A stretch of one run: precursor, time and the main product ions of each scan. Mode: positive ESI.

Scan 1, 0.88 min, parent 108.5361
77.8910 = 35; 79.0144 = 66; 86.9584 = 4; 87.0048 = 57
96.0100 = 55; 97.0319 = 100

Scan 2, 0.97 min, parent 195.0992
88.9627 = 32; 89.0583 = 27; 109.0634 = 37; 126.9503 = 49
136.0722 = 29; 142.9798 = 36; 149.0616 = 36; 154.9706 = 33
155.0300 = 35; 170.9971 = 36; 172.9392 = 40; 176.9805 = 47
185.0220 = 61; 195.0972 = 100

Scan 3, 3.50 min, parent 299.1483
122.0773 = 11; 167.0483 = 12; 167.0766 = 12; 193.1308 = 12
214.1012 = 12; 221.0946 = 13; 223.1350 = 14; 247.1348 = 16
247.1890 = 13; 262.1544 = 11; 265.1455 = 12; 283.1622 = 24
297.1691 = 27; 299.1475 = 100

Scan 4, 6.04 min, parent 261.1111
97.0980 = 17; 119.0866 = 12; 143.9989 = 18; 165.0501 = 16
165.0936 = 17; 175.0315 = 15; 175.1183 = 11; 177.1683 = 13
180.0161 = 17; 207.1370 = 13; 217.2158 = 17; 225.1534 = 15
227.1204 = 15; 261.1117 = 100

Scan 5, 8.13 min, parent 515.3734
107.0858 = 42; 133.0974 = 48; 189.1616 = 57; 263.1820 = 44
292.2343 = 45; 294.2101 = 57; 313.2728 = 67; 323.2345 = 53
377.3183 = 48; 395.3367 = 57; 469.8010 = 45; 481.3796 = 54
513.3699 = 54; 515.3675 = 100

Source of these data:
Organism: Homo sapiens
Mass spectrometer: maXis
Study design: Forensic study of skin chemistry from swabs of volunteers' hands (fingers and palm) and of their personal objects such as phones, keys and wallets. Samples come from many healthy volunteers, analysed by LC-MS/MS.
Material: swab of key
Extract: ethanol-water (1:1)
Method: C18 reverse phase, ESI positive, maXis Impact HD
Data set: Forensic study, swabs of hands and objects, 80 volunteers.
